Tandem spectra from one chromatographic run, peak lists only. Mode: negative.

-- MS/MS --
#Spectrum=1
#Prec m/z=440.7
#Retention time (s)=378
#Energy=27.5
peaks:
400.9 100 / 378.6 20 / 335.0 8 / 401.9 4 / 377.5 2 / 373.0 1 / 396.4 1

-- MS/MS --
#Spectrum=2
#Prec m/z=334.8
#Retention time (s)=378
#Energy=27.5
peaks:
294.8 100 / 296.0 3 / 291.0 1

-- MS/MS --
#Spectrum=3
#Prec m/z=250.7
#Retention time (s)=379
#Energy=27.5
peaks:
206.7 100 / 205.9 35 / 189.0 33 / 179.1 7 / 236.2 6 / 194.3 6 / 137.0 6 / 204.3 5 / 235.1 4 / 220.2 3 /
207.3 3 / 187.1 3 / 203.1 3 / 233.0 2 / 138.0 2 / 179.9 2 / 232.0 2 / 188.3 1 / 195.8 1 / 198.2 1

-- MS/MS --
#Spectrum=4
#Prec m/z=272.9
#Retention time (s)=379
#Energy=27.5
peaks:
228.9 100

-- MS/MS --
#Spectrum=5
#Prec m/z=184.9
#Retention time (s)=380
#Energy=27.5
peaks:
166.9 100 / 185.0 88 / 141.1 86 / 88.9 83 / 115.0 34 / 139.9 24 / 165.5 24 / 69.0 21 / 157.1 12 / 139.3 11 /
154.8 10 / 143.0 9 / 123.2 9 / 96.8 9 / 152.8 7 / 92.0 7 / 170.1 5 / 72.9 4 / 113.2 3 / 116.2 3 /
170.9 3 / 97.9 3

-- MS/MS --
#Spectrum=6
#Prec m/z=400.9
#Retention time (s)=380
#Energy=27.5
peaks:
400.9 100 / 294.9 73 / 377.9 8 / 383.0 4 / 357.0 4 / 296.0 3 / 387.0 3 / 355.9 1 / 392.2 1 / 188.8 1 /
369.1 1 / 362.9 1 / 380.9 1

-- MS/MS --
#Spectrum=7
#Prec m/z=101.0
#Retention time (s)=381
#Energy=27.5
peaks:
101.0 100 / 57.0 25

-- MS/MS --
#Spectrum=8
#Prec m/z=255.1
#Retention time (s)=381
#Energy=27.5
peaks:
236.9 100 / 255.1 29 / 210.9 8 / 237.8 8 / 192.1 8 / 211.5 7 / 187.0 6 / 212.3 4 / 207.3 4 / 166.9 4 /
225.5 3 / 227.1 3 / 222.2 3 / 153.0 3 / 242.9 2 / 184.0 2 / 210.0 2 / 214.1 1 / 94.0 1 / 186.2 1

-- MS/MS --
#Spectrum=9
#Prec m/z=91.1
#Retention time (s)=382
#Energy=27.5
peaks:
90.9 100 / 71.0 5 / 59.0 5 / 88.8 2

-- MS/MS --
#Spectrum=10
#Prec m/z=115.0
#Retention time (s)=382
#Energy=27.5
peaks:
114.9 100 / 71.0 10 / 86.9 1 / 59.0 1

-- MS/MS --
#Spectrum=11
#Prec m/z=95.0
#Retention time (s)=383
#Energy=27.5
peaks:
94.9 100 / 94.0 7

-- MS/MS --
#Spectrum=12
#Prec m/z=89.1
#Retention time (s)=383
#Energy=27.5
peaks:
88.9 100 / 88.0 7

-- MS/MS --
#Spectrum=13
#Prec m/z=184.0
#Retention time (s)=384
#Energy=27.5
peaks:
139.1 100 / 165.0 69 / 89.0 39 / 140.0 35 / 151.0 29 / 155.1 20 / 122.9 17 / 125.8 13 / 141.0 12 / 153.3 12 /
166.0 12 / 101.1 11 / 93.0 11 / 181.2 11 / 109.1 10 / 151.9 9 / 157.1 9 / 167.0 9 / 184.1 8 / 128.2 7 /
137.0 7 / 120.9 6

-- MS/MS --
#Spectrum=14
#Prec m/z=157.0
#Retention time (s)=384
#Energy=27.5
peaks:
157.1 100 / 139.0 8 / 112.9 7 / 95.0 2 / 111.1 2 / 138.0 2 / 128.5 1 / 119.8 1 / 124.9 1 / 97.1 1 /
83.1 1 / 127.1 1

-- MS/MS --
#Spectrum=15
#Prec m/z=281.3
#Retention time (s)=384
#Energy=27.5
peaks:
236.8 100 / 263.0 61 / 272.7 18 / 280.9 15 / 224.2 14 / 271.8 12 / 264.1 10 / 240.8 8 / 217.9 7 / 262.2 7 /
246.2 6 / 266.1 5 / 256.0 4 / 252.2 4 / 249.0 4 / 176.2 4 / 113.0 4 / 260.0 4 / 267.1 3 / 254.1 3 /
212.9 3 / 223.2 3

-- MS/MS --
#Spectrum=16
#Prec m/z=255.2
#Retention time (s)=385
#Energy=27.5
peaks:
236.8 100 / 254.9 17 / 246.1 7 / 237.9 6 / 211.1 3 / 192.1 1 / 225.9 1 / 231.9 1 / 235.3 1

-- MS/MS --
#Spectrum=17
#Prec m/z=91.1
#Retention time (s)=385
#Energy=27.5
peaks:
91.0 100 / 70.9 9 / 58.9 7 / 89.1 6

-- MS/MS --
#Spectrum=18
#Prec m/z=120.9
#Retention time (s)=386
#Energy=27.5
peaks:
120.9 100 / 76.9 4 / 93.0 2 / 101.0 1

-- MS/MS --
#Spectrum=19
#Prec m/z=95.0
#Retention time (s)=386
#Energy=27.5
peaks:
94.9 100

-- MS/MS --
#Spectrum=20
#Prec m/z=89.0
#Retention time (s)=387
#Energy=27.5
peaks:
88.9 100

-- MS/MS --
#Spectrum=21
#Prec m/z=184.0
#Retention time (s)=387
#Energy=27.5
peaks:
139.0 100 / 165.1 71 / 89.0 43 / 166.0 22 / 140.1 21 / 151.0 11 / 125.0 10 / 100.9 9 / 156.2 9 / 69.0 8 /
125.9 5 / 184.2 5 / 108.9 5 / 137.1 5 / 114.2 5 / 88.4 4 / 141.1 4 / 142.9 4 / 152.8 4 / 93.0 4 /
57.2 3 / 111.1 2

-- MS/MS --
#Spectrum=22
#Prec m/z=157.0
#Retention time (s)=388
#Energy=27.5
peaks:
157.0 100 / 139.1 6 / 112.8 4 / 127.2 2 / 69.0 2 / 111.0 1 / 138.0 1 / 97.0 1 / 137.1 1 / 95.0 1

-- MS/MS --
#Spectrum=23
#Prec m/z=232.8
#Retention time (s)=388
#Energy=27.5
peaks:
214.9 100 / 232.9 9 / 189.1 4 / 201.9 3 / 224.2 3 / 205.2 2 / 204.1 2 / 174.1 2 / 216.0 1 / 188.0 1 /
186.2 1

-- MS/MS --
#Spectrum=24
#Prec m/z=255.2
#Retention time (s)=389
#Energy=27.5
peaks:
236.8 100 / 255.2 10 / 246.9 3 / 237.9 2 / 246.1 2 / 211.1 2 / 232.9 1 / 220.0 1

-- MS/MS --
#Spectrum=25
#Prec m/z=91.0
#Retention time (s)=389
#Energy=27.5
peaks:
91.1 100 / 70.9 7 / 59.0 6 / 88.9 4 / 77.0 1

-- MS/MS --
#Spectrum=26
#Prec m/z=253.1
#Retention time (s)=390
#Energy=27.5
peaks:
234.9 100 / 236.0 11 / 244.0 8 / 253.0 6 / 209.0 4 / 231.0 3 / 144.3 3 / 236.9 3 / 208.1 2 / 238.3 2 /
245.0 1

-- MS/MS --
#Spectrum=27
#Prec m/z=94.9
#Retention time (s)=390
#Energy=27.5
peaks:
95.0 100

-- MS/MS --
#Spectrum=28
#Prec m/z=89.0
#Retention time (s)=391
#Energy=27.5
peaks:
89.0 100 / 88.1 6

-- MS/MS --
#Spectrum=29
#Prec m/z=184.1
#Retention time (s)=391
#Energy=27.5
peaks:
139.0 100 / 89.0 91 / 165.0 78 / 166.0 46 / 141.0 27 / 153.3 26 / 97.0 20 / 139.8 14 / 57.0 12 / 138.2 12 /
68.9 11 / 101.0 8 / 155.0 8 / 167.0 8 / 121.0 7 / 150.9 6 / 124.9 6 / 84.9 6 / 91.8 5 / 99.0 5 /
111.2 4 / 183.9 4

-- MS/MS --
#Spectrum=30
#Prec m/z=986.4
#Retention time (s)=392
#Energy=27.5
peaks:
955.5 100

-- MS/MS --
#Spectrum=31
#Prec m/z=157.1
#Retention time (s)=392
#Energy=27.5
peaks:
157.1 100 / 139.0 7 / 112.9 7 / 138.0 1 / 111.0 1 / 79.1 1 / 148.0 1 / 128.9 1 / 95.0 1 / 127.2 1 /
60.1 1

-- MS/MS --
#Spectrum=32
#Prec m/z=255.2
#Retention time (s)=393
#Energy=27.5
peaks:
236.9 100 / 254.9 27 / 236.0 13 / 246.9 7 / 211.1 6 / 237.9 4 / 245.8 2 / 210.0 2

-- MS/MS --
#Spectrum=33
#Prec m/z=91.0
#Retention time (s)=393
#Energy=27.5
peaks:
91.0 100 / 71.0 7 / 58.9 5 / 88.9 2

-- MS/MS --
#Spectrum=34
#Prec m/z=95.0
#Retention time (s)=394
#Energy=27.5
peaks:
95.0 100 / 93.9 8

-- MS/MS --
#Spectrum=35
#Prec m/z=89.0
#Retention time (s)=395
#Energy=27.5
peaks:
89.0 100 / 87.9 5

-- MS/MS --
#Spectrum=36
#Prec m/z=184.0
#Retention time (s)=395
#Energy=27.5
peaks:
165.1 100 / 139.0 92 / 89.0 47 / 140.2 21 / 101.0 19 / 69.1 17 / 153.1 17 / 167.2 16 / 59.0 12 / 141.2 12 /
166.1 11 / 184.0 10 / 155.2 10 / 155.8 10 / 125.0 9 / 153.9 7 / 92.2 6 / 72.9 6 / 56.9 5 / 70.8 5 /
93.0 5 / 96.8 5

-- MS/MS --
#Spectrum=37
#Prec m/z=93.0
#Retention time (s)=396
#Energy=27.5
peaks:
92.9 100

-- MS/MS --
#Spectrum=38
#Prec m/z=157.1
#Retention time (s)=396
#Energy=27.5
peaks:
157.0 100 / 138.8 9 / 113.0 6 / 95.0 2 / 99.0 2 / 110.8 2 / 114.1 1 / 101.0 1 / 129.1 1

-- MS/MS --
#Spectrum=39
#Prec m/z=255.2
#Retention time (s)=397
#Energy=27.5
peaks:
237.0 100 / 255.0 15 / 246.1 13 / 235.8 6 / 237.9 6 / 232.8 4 / 240.2 3 / 246.8 3 / 211.2 2 / 223.3 1 /
153.7 1 / 212.7 1 / 228.2 1 / 212.1 1

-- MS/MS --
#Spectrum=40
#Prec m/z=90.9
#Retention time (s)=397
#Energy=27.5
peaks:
91.0 100 / 70.9 7 / 58.9 4 / 88.9 3

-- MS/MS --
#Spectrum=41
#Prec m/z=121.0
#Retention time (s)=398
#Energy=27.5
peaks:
121.0 100 / 77.0 4 / 92.9 1 / 102.9 1

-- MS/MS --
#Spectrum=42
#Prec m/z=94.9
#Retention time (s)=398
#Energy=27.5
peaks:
94.9 100 / 94.1 9

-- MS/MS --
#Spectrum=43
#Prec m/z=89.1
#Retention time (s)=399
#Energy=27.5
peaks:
88.9 100 / 70.9 1

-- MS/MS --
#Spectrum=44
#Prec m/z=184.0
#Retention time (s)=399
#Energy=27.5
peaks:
138.9 100 / 165.0 85 / 89.0 79 / 140.0 35 / 100.9 22 / 153.0 17 / 147.9 13 / 92.0 13 / 69.0 11 / 166.0 10 /
109.0 10 / 113.0 9 / 120.9 8 / 142.3 6 / 97.1 6 / 184.1 6 / 167.2 5 / 115.0 4 / 156.9 4 / 111.0 4 /
94.9 3 / 150.8 3

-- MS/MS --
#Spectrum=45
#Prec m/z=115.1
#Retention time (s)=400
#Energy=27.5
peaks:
115.0 100 / 71.0 1 / 96.8 1 / 87.0 1

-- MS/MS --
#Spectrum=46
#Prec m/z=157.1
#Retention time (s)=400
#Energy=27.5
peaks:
157.1 100 / 139.1 4 / 113.0 4 / 112.3 3 / 100.9 1 / 138.3 1 / 147.2 1

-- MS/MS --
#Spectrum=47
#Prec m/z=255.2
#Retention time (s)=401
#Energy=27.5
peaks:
236.8 100 / 245.9 12 / 255.2 11 / 237.8 8 / 246.9 8 / 211.0 5 / 216.8 4 / 222.8 3 / 193.0 3 / 208.1 2 /
238.7 2 / 225.4 1 / 209.9 1 / 119.1 1 / 207.5 1

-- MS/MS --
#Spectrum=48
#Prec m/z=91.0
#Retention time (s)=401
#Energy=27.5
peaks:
90.9 100 / 71.0 9 / 59.0 5 / 88.9 3

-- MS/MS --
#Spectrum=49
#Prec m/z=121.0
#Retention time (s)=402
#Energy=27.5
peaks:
120.9 100 / 77.0 4 / 92.9 1

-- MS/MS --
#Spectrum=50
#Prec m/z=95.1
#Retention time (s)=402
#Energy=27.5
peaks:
95.0 100 / 94.3 11

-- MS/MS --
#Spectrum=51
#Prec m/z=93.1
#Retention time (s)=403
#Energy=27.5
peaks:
92.9 100

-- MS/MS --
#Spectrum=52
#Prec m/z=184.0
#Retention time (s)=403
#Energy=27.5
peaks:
138.9 100 / 165.0 58 / 88.9 28 / 140.0 19 / 154.0 13 / 155.0 11 / 141.0 11 / 152.5 7 / 93.1 6 / 110.5 6 /
124.2 6 / 111.1 6 / 123.1 5 / 68.9 5 / 165.9 5 / 100.7 5 / 109.0 4 / 57.0 4 / 125.0 4 / 169.2 4 /
121.9 4 / 114.0 3

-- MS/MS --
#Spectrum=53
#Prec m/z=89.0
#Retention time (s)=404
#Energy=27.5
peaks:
88.9 100 / 71.0 1

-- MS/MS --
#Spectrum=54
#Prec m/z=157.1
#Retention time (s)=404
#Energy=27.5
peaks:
157.1 100 / 138.9 9 / 112.8 2 / 110.9 2 / 99.2 1 / 101.0 1 / 140.2 1 / 149.0 1

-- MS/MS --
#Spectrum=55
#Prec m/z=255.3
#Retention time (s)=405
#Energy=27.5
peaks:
236.9 100 / 245.8 22 / 255.2 14 / 235.8 8 / 238.1 7 / 211.0 5 / 246.9 5 / 235.1 4 / 218.0 3 / 234.2 3 /
194.2 3 / 193.0 3 / 197.1 2 / 140.9 1 / 244.5 1 / 253.5 1

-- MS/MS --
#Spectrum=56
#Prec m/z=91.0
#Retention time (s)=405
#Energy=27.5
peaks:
91.0 100 / 71.0 7 / 59.0 7 / 89.0 2 / 74.9 1

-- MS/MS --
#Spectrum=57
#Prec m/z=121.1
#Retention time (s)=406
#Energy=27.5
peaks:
120.9 100 / 77.0 2 / 93.0 1

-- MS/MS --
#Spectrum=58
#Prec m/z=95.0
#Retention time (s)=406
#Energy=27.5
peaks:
94.8 100 / 77.1 1

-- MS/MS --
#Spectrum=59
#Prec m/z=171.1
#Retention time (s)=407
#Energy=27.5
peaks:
171.1 100 / 127.0 25 / 153.1 10 / 152.2 10 / 154.2 5 / 112.2 3 / 124.9 2 / 162.4 2 / 82.9 1 / 143.2 1 /
87.0 1 / 144.1 1 / 141.0 1 / 140.1 1 / 79.1 1

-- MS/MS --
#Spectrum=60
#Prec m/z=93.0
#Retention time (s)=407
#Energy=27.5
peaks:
92.9 100

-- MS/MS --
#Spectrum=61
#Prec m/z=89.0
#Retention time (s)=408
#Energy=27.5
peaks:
89.0 100 / 88.1 6

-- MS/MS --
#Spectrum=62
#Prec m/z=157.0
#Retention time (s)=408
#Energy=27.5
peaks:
157.0 100 / 112.9 11 / 139.2 8 / 138.5 4 / 100.9 2 / 111.1 1 / 128.1 1 / 92.0 1

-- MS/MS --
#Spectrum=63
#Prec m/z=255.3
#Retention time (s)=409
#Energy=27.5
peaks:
236.9 100 / 245.8 32 / 255.3 15 / 235.7 9 / 246.9 5 / 123.1 4 / 197.1 4 / 237.8 3 / 182.1 3 / 233.6 3 /
210.5 2 / 216.9 2 / 213.0 2 / 183.3 1 / 179.4 1 / 228.7 1 / 207.2 1

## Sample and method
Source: Rattus norvegicus
Instrument: Thermo Q Exactive Orbitrap
Method: negative mode, reversed phase C18-PFP
Material: brain tissue
Sample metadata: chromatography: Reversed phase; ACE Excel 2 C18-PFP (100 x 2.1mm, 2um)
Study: Cocaine administration and withdrawal
